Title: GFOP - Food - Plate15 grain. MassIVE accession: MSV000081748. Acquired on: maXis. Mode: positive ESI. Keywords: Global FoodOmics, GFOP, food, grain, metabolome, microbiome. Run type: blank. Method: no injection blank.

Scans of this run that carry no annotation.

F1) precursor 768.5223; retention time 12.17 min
strong (>30%): 768.5221
medium (5-30%): 525.3515 642.4346 467.3098 584.3831 612.4154 438.2897 409.2707 380.2444 415.9400 493.3219 117.0896 435.9470 671.4493 613.4006 496.3287 497.3231 409.7752

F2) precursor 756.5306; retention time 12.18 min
strong (>30%): 175.1331 438.2935 496.3272 117.0912 388.2390 612.9182 496.8376 753.5156 563.3673 115.0726 421.2636 755.0123 108.0848 359.2261 554.3812 409.7671 627.9099 402.2638

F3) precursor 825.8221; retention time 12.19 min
strong (>30%): 823.9125 215.1464 108.0847 157.1236 389.2385 115.0748 415.9405 583.3973 175.1358 496.3398 583.8988 737.4968 307.2611 612.9199 380.2460 233.1736 823.5743 166.1297

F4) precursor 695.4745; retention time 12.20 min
strong (>30%): 695.4720
medium (5-30%): 525.3531 496.3255 554.3741 641.4423 525.8539 670.4562 175.1334 496.8378 467.8154 409.2627 641.9411 438.2861 612.9157 389.2499 117.0908 351.2287 612.4045

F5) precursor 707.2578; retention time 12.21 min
strong (>30%): 525.3477 583.3936 496.3288 583.8914 612.4183 641.9370 409.2715 438.7858 704.6041 670.4607 117.0910 554.3546 186.1228 496.8324 438.2889 641.4373 215.1474 554.8752

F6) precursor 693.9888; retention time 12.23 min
strong (>30%): 447.2871 467.3105 389.2475 641.4333 496.8348 380.2475 583.3933 157.1034 691.4808 612.4101 525.8649 409.2646 115.0748 692.4579 525.3535 493.3163 496.3251 692.2537

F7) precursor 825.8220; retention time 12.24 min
strong (>30%): 496.3292 117.0889 307.2599 824.2314 701.4628 823.8950 175.1294 554.3705 409.2744 621.4128 823.5704 760.0028 514.0009 380.2482 670.9550 438.2821 115.0754 583.3923

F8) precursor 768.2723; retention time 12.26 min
strong (>30%): 768.2720
medium (5-30%): 438.2864 467.3069 641.4345 613.4114 496.3265 554.3750 766.5156 175.1305 447.2896 468.3018 555.3500 612.4029 525.3491 584.3860 474.3143 233.1753 641.9283

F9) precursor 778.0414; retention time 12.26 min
strong (>30%): 233.1753 525.3516 133.0853 612.4042 554.3635 438.2880 512.6798 99.0798 489.3133 117.0919 670.4523 642.4330 583.3907 728.4974 467.3038 526.3429 490.3163 776.0291

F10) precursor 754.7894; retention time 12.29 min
strong (>30%): 409.2680 554.3743 467.3125 371.2372 438.2853 447.2974 496.3388 99.0795 117.0920 244.1670 562.3718 496.8371 547.3638 389.2523 533.3478 175.1333 751.5039 388.2458

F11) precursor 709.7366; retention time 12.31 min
strong (>30%): 709.7344
medium (5-30%): 409.2663 612.4100 438.2893 467.3127 525.8528 641.4370 583.8925 612.9158 496.3250 554.3775 525.3533 380.2508 371.2404 438.7891 467.8149 554.8729 670.4576

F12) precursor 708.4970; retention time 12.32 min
strong (>30%): 496.3252 467.3043 583.3918 525.8576 438.2883 525.3537 447.2956 641.9352 438.7909 435.2838 554.3674 505.3405 670.4503 496.8347 467.8096 621.4265 409.2591 554.8661

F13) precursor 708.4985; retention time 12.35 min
strong (>30%): 467.3081 438.2863 409.2651 554.3675 496.3301 175.1328 525.3450 525.8553 612.4099 389.2512 583.8927 505.3376 583.3889 454.9655 621.4186 447.2959 641.9299 641.4393

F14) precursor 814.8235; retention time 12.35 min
strong (>30%): 117.0906 519.3379 438.2889 175.1336 505.3350 670.4533 795.5464 641.9365 233.1716 518.6700 467.3068 766.5058 87.0440 583.3993 583.8868 447.2813 99.0805 307.2663

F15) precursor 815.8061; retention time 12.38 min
strong (>30%): 815.8027
medium (5-30%): 117.0924 99.0817 233.1748 641.4277 597.3881 737.4916 641.9259 813.5701 407.2238 621.4093 670.4541 445.9572 679.9474 505.3394 133.0856 489.3190 496.3341

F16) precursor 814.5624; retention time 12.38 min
strong (>30%): 115.0756 438.2891 117.0917 499.3109 175.1304 307.2643 525.3549 592.3857 563.3659 233.1711 525.8484 496.3356 641.9201 795.5250 505.3275 108.0856 779.5316 583.3970

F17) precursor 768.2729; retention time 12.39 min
strong (>30%): 768.2750
medium (5-30%): 409.2645 99.0803 496.3358 642.4209 438.7896 525.3537 117.0893 467.3127 555.3593 438.2870 554.3745 612.4057 739.4758
weak (<5%): 584.3915 699.4780 497.3272 671.4512

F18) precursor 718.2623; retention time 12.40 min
strong (>30%): 489.3201 438.2835 518.3420 554.3708 431.2737 525.3500 409.2635 605.4063 467.3105 402.2570 583.3912 415.9322 634.4161 431.7801 496.3301 267.1744 547.3603 373.2408

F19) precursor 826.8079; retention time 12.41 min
strong (>30%): 826.8098
medium (5-30%): 823.5649 583.3922 670.4598 824.2476 525.8555 117.0945 447.2892 186.1219 730.9835 115.0755 612.4064 467.3109 621.4104 554.3631 730.4739 563.3840 467.8071

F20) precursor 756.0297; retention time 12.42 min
strong (>30%): 525.3532 117.0901 409.2706 496.3283 175.1337 525.8553 670.4485 728.4961 388.2436 649.4305 583.3962 753.5115 467.3098 475.3167 641.4388 215.1459 233.1740 699.4767

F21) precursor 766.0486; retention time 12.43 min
strong (>30%): 496.3306 642.4240 584.3846 518.3400 410.2559 670.4540 186.1258 438.2868 583.3757 583.8865 467.3127 526.3506 455.2971 389.2575 554.3666 552.3676 468.3024 381.2336

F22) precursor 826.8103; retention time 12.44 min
strong (>30%): 826.8140
medium (5-30%): 117.0895 641.4353 583.3948 438.2882 824.5597 525.3564 115.0756 824.2201 175.1332 583.8906 730.4758 672.4331 823.5469 409.2625 823.9058 186.1238 823.5933

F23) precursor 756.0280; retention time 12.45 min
strong (>30%): 525.3488 409.2661 117.0915 753.5024 554.3748 115.0761 496.3308 186.1222 446.2864 438.2857 380.2439 670.4534 313.2008 562.3697 537.6937 678.4451 342.2123 475.3541

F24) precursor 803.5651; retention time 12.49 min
strong (>30%): 175.1330 108.0848 641.4532 215.1438 803.5569 525.3519 554.3790 307.2684 801.5820 493.9998 526.3352 801.0375 157.1051 800.5416 621.4190 177.1143 679.4623 768.5247

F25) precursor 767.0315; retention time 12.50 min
strong (>30%): 612.4173 583.3969 117.0910 409.2682 447.2946 474.9714 764.5141 389.2545 468.2970 496.8241 642.4259 439.2804 554.3648 410.2483 157.1225 415.9383 758.5134 496.3281

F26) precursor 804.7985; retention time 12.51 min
strong (>30%): 804.7980
medium (5-30%): 525.3475 445.2871 496.3289 99.0798 641.4295 541.3488 612.4134 157.1207 768.5215 407.2699 186.1224 657.4390 467.2982 728.4854 205.1464 768.2765 613.4108

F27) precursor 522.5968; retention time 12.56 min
strong (>30%): 522.5978
weak (<5%): 270.3176 520.3649

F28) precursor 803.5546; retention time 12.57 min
strong (>30%): 175.1321 117.0914 424.2735 641.9391 186.1257 99.0804 233.1707 562.3652 157.1233 599.3999 671.4552 801.0683 489.3131 525.3453 628.4148 768.5452 800.5673 496.3235

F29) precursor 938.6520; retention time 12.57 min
strong (>30%): 938.6512
medium (5-30%): 467.3095 117.0912 496.3296 307.2569 599.5045 935.9781 554.3768 525.3486 157.1252 115.0764 935.6483 641.9402 175.1331 583.8887 438.2927 583.4055 936.6526

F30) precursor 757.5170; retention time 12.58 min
strong (>30%): 757.5156
medium (5-30%): 755.5965 475.3522 409.2671 175.1322 438.2949 554.3791 504.3273 583.3856 417.2717 496.3292 467.3106 447.2974 446.2863 99.0791 679.4514 620.4073 576.3793

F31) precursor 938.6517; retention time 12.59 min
strong (>30%): 938.6490
medium (5-30%): 307.2643 467.3073 117.0894 554.3723 438.2881 699.4752 612.4149 467.8098 525.3497 935.9693 853.5844 157.1207 612.9088 175.1322 496.3215 670.4559 641.4329

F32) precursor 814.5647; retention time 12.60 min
strong (>30%): 737.5029 525.3503 612.4092 409.2653 496.3271 650.4272 175.1313 814.5734 233.1759 422.2611 438.2818 583.8943 679.9601 499.3229 583.3952 115.0754 499.6510 117.0890

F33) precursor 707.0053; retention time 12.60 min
strong (>30%): 409.2659 467.3071 496.3269 438.2888 612.9114 117.0910 641.4377 467.8126 583.3931 447.2934 525.3514 612.4149 554.3718 641.9373 554.8730 380.2416 435.2836 186.1241

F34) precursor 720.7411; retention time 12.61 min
strong (>30%): 720.7423
medium (5-30%): 489.3224 496.3321 431.2793 525.3533 605.4055 576.3838 467.3097 460.3062 554.3730 641.9377 389.2517 583.3926 447.2905
weak (<5%): 670.4532 547.8685 634.9424 438.2870

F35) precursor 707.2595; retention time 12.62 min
strong (>30%): 612.4081 467.3105 438.2860 380.2442 496.3279 409.2681 525.3523 583.3946 583.8948 699.4767 467.8095 435.2866 641.4363 438.7885 554.3709 679.4621 447.2909 670.4503

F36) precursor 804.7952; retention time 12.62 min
strong (>30%): 804.7968
medium (5-30%): 803.0407 802.5397 554.3599 512.3313 186.1252 642.4309 583.3939 157.1180 641.4357 483.3090 801.5446 802.8024 432.2804 117.0902 554.8577
weak (<5%): 307.2642 801.2882

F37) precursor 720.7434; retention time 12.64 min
strong (>30%): 720.7441
medium (5-30%): 467.3080 489.3245 496.3290 583.3942 554.3752 117.0878 692.4715 525.3475 409.2675 447.2894 460.3057
weak (<5%): 115.0764 576.3895 431.2861 467.8133 489.8244 313.1967

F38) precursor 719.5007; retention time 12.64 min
strong (>30%): 518.3406 634.4339 547.3567 467.3035 373.2327 525.3474 409.2689 605.4055 547.8636 409.7676 438.2857 554.3676 670.4554 496.3291 431.2791 605.8998 612.4161 679.4587

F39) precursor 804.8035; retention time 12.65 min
strong (>30%): 804.7931
medium (5-30%): 175.1328 157.1215 612.4158 686.4495 233.1774 445.9549 438.2891 467.3128 523.3481 87.0448 307.2559 670.4515 115.0752 525.3474 679.4619 489.3206 628.4115

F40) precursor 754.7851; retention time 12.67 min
strong (>30%): 496.3283 417.2629 438.2855 388.2470 533.3462 409.2691 467.3084 525.3477 446.2917 678.4510 479.6548 479.3131 473.9789 438.7846 554.3816 641.4358 751.2915 612.4053

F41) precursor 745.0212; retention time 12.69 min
strong (>30%): 742.4960 742.0975 409.2647 742.2935 313.1941 467.3089 496.3256 424.2722 511.3386 554.3679 742.6849 656.9435 516.3463 743.5035 117.0918 438.2938 554.8646 670.9548

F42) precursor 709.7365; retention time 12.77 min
strong (>30%): 709.7380
medium (5-30%): 438.2867 496.3310 583.3923 612.4193 467.3085 641.4308 409.2712 554.3676 525.8555 583.8932 670.9570 554.8694 467.8113 525.3512 380.2464 473.9847 117.0885

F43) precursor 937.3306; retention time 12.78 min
strong (>30%): 438.2886 670.4529 496.3332 525.3545 467.3139 307.2625 641.9417 117.0902 583.3921 554.8686 554.3718 438.7909 157.1218 641.4403 612.9133 612.4103 175.1321 467.8143

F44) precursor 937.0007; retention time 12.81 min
strong (>30%): 467.3094 612.4165 583.3911 438.2865 496.3309 525.3563 175.1334 307.2637 409.2674 99.0791 670.4604 641.4355 554.3734 380.2395 795.5470 933.3916 496.8300 525.8525

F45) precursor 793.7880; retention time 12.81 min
strong (>30%): 793.7921
medium (5-30%): 790.5383 635.4412 117.0923 519.3271 409.2692 757.5063 780.5289 438.2866 649.4359 685.4589 525.3536 792.0356 511.3274 791.7834 590.4156 186.1235 634.4221

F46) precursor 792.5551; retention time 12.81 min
strong (>30%): 525.3604 117.0908 789.3383 790.5496 175.1337 389.2560 585.3895 467.3101 757.5092 461.2912 554.3641 722.4684 790.7875 489.3170 233.1767 474.9761 371.2443 438.2894

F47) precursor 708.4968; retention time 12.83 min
strong (>30%): 554.3703 467.3101 438.2875 496.3270 409.2703 583.8932 525.3545 380.2444 583.3913 641.4293 186.1246 612.4100 438.7902 612.9131 389.2496 525.8469 415.9372 435.2829

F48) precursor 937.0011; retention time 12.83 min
strong (>30%): 496.3246 467.3094 525.3532 554.3662 554.8715 583.8958 467.8101 117.0897 612.9164 175.1315 496.8328 670.4533 215.1494 641.4394 612.4205 911.6436 936.9902 99.0791

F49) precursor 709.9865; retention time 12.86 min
strong (>30%): 709.9874
medium (5-30%): 554.3728 583.3933 438.2869 467.3081 525.3488 496.3285 641.4365 380.2445 554.8733 409.2675 583.8872 679.4607 447.2930 351.2234 389.2493 641.9332 670.4520

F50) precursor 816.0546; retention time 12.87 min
strong (>30%): 816.0528
medium (5-30%): 612.9155 554.3726 795.5366 621.3962 438.2898 641.4310 699.4763 650.4271 583.3943 518.6655 814.5453 175.1343 612.4074 737.9813 525.3588 496.3387 554.8755

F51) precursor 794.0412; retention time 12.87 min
strong (>30%): 794.0404
medium (5-30%): 175.1320 757.5135 583.3928 117.0931 99.0804 307.2641 455.2900 613.4190 612.9068 504.3253 508.6646 547.3644 792.5270 403.2462 641.9243 525.3567 489.3208

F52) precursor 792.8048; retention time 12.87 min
strong (>30%): 641.4293 789.5339 548.3603 409.2664 389.2508 699.4779 747.0095 273.1873 157.1021 525.3510 606.8948 233.1745 498.6579 693.4674 175.1341 757.0255 497.3249 612.4052

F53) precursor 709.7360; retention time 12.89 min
strong (>30%): 709.7357
medium (5-30%): 496.3287 467.3072 583.3843 612.4082 409.2662 380.2444 554.3723 438.2860 525.3499 525.8499 641.4397
weak (<5%): 554.8760 612.9133 670.9594 409.7701 641.9385 438.7894

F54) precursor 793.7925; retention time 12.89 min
strong (>30%): 793.7900
medium (5-30%): 554.3745 699.4782 757.2660 117.0909 758.0156 87.0441 628.4210 671.4381 351.2240 576.3849 635.4135 757.5201 175.1333 461.2850 489.3258 792.2765
weak (<5%): 468.3060

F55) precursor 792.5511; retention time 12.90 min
strong (>30%): 175.1344 757.2697 186.1246 438.2873 424.2793 664.4523 789.5339 133.0868 468.3128 757.5191 380.2455 679.4610 547.3600 790.2865 409.2753 790.5408 99.0854 373.2309

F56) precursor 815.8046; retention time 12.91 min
strong (>30%): 815.8027
medium (5-30%): 99.0799 583.3907 438.2851 467.8080 612.9255 467.3088 554.8738 670.9603 612.4150 499.3153 117.0898 670.4644 409.2660 496.3254 115.0770 525.3503 641.4265

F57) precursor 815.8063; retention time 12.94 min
strong (>30%): 815.8040
medium (5-30%): 612.4131 175.1338 554.3685 496.3367 117.0903 409.2681 795.5309 708.9711 435.2817 650.4141 737.4993 467.3126 505.3264 679.9537 409.7675 814.2955 583.3970

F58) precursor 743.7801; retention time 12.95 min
strong (>30%): 742.1013 117.0913 583.3932 612.4209 598.9012 409.2672 598.3937 525.3489 554.3671 709.4777 415.9367 395.2545 496.3223 496.8294 569.3737 115.0726 424.2754 380.2481

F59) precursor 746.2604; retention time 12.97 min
strong (>30%): 746.2601
medium (5-30%): 453.2915 525.3536 467.8142 569.3762 744.5062 709.4766 467.3158 496.3347 627.4167 351.2279 744.2581 186.1233 482.3186
weak (<5%): 438.2871 511.8346 540.8629 583.3979

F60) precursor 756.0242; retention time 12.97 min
strong (>30%): 496.3291 525.3514 467.3138 438.2799 699.4706 612.4101 678.4553 467.8060 117.0897 707.4831 670.4548 475.3076 612.9153 533.3483 313.1947 620.4138 405.2499 583.3903

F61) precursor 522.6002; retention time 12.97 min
strong (>30%): 522.5978
weak (<5%): 522.5352

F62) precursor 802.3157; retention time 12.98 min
strong (>30%): 583.3949 757.5120 438.2904 467.3070 554.3753 496.3295 117.0895 503.9976 115.0743 407.2527 409.2698 548.8569 157.1236 523.6657 657.4364 465.2982 233.1764 605.3983

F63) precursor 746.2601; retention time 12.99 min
strong (>30%): 746.2599
medium (5-30%): 496.3309 453.2982 554.3804 554.8760 244.1660 540.3616 612.9131 744.5044 409.2656 117.0928 709.4843 598.3917 380.2436 583.3951 389.2529 709.9901 742.4964

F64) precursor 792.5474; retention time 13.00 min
strong (>30%): 554.3702 789.3216 525.3545 233.1758 460.2914 757.2607 469.9730 157.0975 81.0701 554.8749 790.0446 157.1224 613.4152 790.5377 562.3719 409.2654 117.0894 461.3002

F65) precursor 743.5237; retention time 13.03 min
strong (>30%): 380.2436 395.2490 424.2725 438.2859 496.3337 627.4183 709.4739 453.2950 467.3099 117.0931 569.3782 714.9842 525.3542 679.4637 699.4715 670.4498 598.3951 554.3693

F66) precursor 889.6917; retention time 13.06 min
strong (>30%): 889.6898
medium (5-30%): 317.2112
weak (<5%): 307.2643 633.4487 595.4719 611.4672 573.4938 634.4566 887.6101 612.4655 885.8361 887.2809 133.0863 852.3437 852.5854 574.5018 177.1174 263.2393

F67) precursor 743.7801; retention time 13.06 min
strong (>30%): 496.3263 525.3478 115.0750 598.3999 554.3709 503.6680 482.3113 742.0977 233.1734 366.2328 424.7841 467.3028 380.2448 424.2715 497.3344 477.3027 670.4530 244.1695

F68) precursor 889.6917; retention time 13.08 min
strong (>30%): 889.6904
medium (5-30%): 317.2109 633.4504 611.4681
weak (<5%): 634.4491 612.4570 595.4714 318.2092 885.8596 307.2607 245.2263 309.2751 573.4948 885.5980 613.4666 886.3574 887.2988 886.1022

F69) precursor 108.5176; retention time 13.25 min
strong (>30%): 57.9376 97.0120 99.9475 101.9485 90.9467 88.0048 106.0176 87.0041
medium (5-30%): 72.9371 102.9549 96.0106
